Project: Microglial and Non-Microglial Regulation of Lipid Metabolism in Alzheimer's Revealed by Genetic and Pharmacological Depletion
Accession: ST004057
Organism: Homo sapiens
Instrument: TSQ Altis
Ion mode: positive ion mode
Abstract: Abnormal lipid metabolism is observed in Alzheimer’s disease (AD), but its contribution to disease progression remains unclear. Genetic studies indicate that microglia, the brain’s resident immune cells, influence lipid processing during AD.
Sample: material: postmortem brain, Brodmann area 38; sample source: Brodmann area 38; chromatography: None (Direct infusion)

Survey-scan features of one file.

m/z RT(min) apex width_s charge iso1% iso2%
283.1 0.83 2.3e6 3 - - -
592.3 0.83 2.1e6 3 - - -
593.3 0.83 2.1e6 6 - - -
377.1 0.83 2.1e6 4 1 12 -
311.1 0.83 1.8e6 4 - - -
594.3 0.83 1.8e6 3 - - -
413.2 0.83 1.5e6 6 1 45 -
599.0 0.83 1.4e6 4 - - -
598.2 0.83 1.2e6 6 - - -
352.2 0.83 1.0e6 3 - - -
483.2 0.83 9.3e5 4 1 50 -
482.3 0.83 7.9e5 4 - - -
501.3 0.83 6.3e5 7 - - -
581.0 0.83 5.1e5 6 - - -
354.1 0.83 4.6e5 3 - - -
464.5 0.83 3.0e5 3 - - -
589.2 0.84 2.8e6 3 - - -
591.2 0.84 1.8e6 5 - - -
291.1 0.84 1.7e6 3 - - -
420.2 0.84 1.2e6 3 - - -
290.1 0.84 1.1e6 3 - - -
419.3 0.84 1.0e6 4 - - -
480.2 0.84 8.6e5 3 - - -
423.2 0.84 4.8e5 5 - - -
466.2 0.84 3.8e5 6 - - -
483.9 0.84 3.1e5 6 - - -
361.0 0.86 3.0e6 3 - - -
307.1 0.86 2.7e6 3 - - -
407.2 0.86 2.0e6 3 1 26 -
520.3 0.86 1.5e6 3 - - -
406.2 0.86 7.7e5 3 - - -
409.2 0.86 6.6e5 8 - - -
412.2 0.86 3.8e5 4 - - -
424.2 0.86 2.5e5 5 - - -
399.2 0.87 1.7e6 3 - - -
523.3 0.87 1.2e6 3 - - -
312.2 0.87 1.0e6 6 - - -
524.3 0.87 8.1e5 4 - - -
400.2 0.87 7.7e5 3 - - -
398.3 0.87 6.1e5 3 - - -
402.2 0.87 3.7e5 4 - - -
546.3 0.88 1.7e6 10 - - -
508.3 0.88 1.6e6 3 - - -
392.2 0.88 1.5e6 3 - - -
509.2 0.88 1.5e6 3 - - -
325.2 0.88 1.4e6 3 - - -
463.3 0.88 1.1e6 6 - - -
326.2 0.88 5.5e5 4 - - -
215.0 0.90 2.6e6 5 - - -
426.2 0.90 1.5e6 3 - - -
214.1 0.90 1.4e6 5 - - -
425.3 0.90 1.3e6 3 - - -
536.3 0.90 1.2e6 3 - - -
427.2 0.90 1.1e6 3 - - -
538.3 0.90 9.3e5 7 - - -
314.1 0.90 9.3e5 4 - - -
499.1 0.90 6.4e5 5 - - -
543.5 0.90 5.7e5 4 - - -
437.2 0.91 8.6e6 3 - - -
439.2 0.91 8.3e6 3 - - -
441.2 0.91 5.6e6 3 1 32 22
440.3 0.91 4.7e6 3 - - -
438.2 0.91 4.2e6 3 - - -
211.1 0.91 3.2e6 4 - - -
436.2 0.91 3.0e6 3 - - -
595.4 0.91 2.2e6 6 - - -
592.2 0.91 1.7e6 4 - - -
334.2 0.91 1.6e6 3 - - -
208.0 0.91 1.2e6 3 - - -
555.3 0.91 1.2e6 4 - - -
472.3 0.91 9.3e5 6 - - -
388.1 0.91 9.0e5 3 - - -
559.1 0.91 7.5e5 6 - - -
495.2 0.91 6.8e5 6 - - -
460.2 0.91 6.7e5 4 - - -
448.3 0.91 6.7e5 4 - - -
444.2 0.91 6.0e5 3 - - -
453.2 0.91 5.5e5 4 - - -
452.2 0.91 4.7e5 3 - - -
338.0 0.92 5.0e6 4 1 28 -
335.1 0.92 4.2e6 2 1 15 -
449.2 0.92 2.3e6 2 1 36 -
554.4 0.92 1.7e6 2 - - -
406.2 0.92 1.6e6 2 - - -
563.4 0.92 1.4e6 4 - - -
553.4 0.92 1.4e6 5 - - -
407.2 0.92 1.3e6 3 - - -
566.9 0.92 1.0e6 5 - - -
473.3 0.92 6.3e5 5 1 35 -
222.1 0.92 6.1e5 5 - - -
227.0 0.94 4.1e6 9 - - -
488.3 0.94 1.4e6 3 - - -
489.3 0.94 1.2e6 3 - - -
559.4 0.94 1.1e6 5 - - -
312.1 0.94 1.0e6 4 - - -
220.1 0.94 9.1e5 3 - - -
373.1 0.94 8.9e5 5 - - -
374.2 0.94 8.1e5 3 - - -
376.2 0.94 4.3e5 13 - - -
569.3 0.95 2.4e6 3 - - -
570.4 0.95 1.8e6 3 - - -
571.3 0.95 1.2e6 4 - - -
585.3 0.95 1.2e6 6 - - -
584.4 0.95 1.1e6 7 - - -
578.2 0.95 9.9e5 10 - - -
404.3 0.95 8.9e5 3 - - -
432.2 0.95 8.7e5 3 - - -
350.1 0.96 3.0e6 6 - - -
451.1 0.96 2.2e6 3 - - -
343.1 0.96 1.9e6 6 1 32 -
348.2 0.96 1.2e6 6 - - -
590.0 0.96 1.1e6 5 - - -
347.1 0.96 1.0e6 6 - - -
345.1 0.96 7.7e5 6 - - -
430.2 0.96 7.6e5 3 - - -
317.1 0.98 7.2e6 3 1 19 -
417.1 0.98 1.7e6 3 1 41 -
316.2 0.98 1.5e6 3 - - -
527.2 0.98 1.1e6 3 - - -
342.1 0.98 9.4e5 3 - - -
224.0 0.98 8.3e5 12 - - -
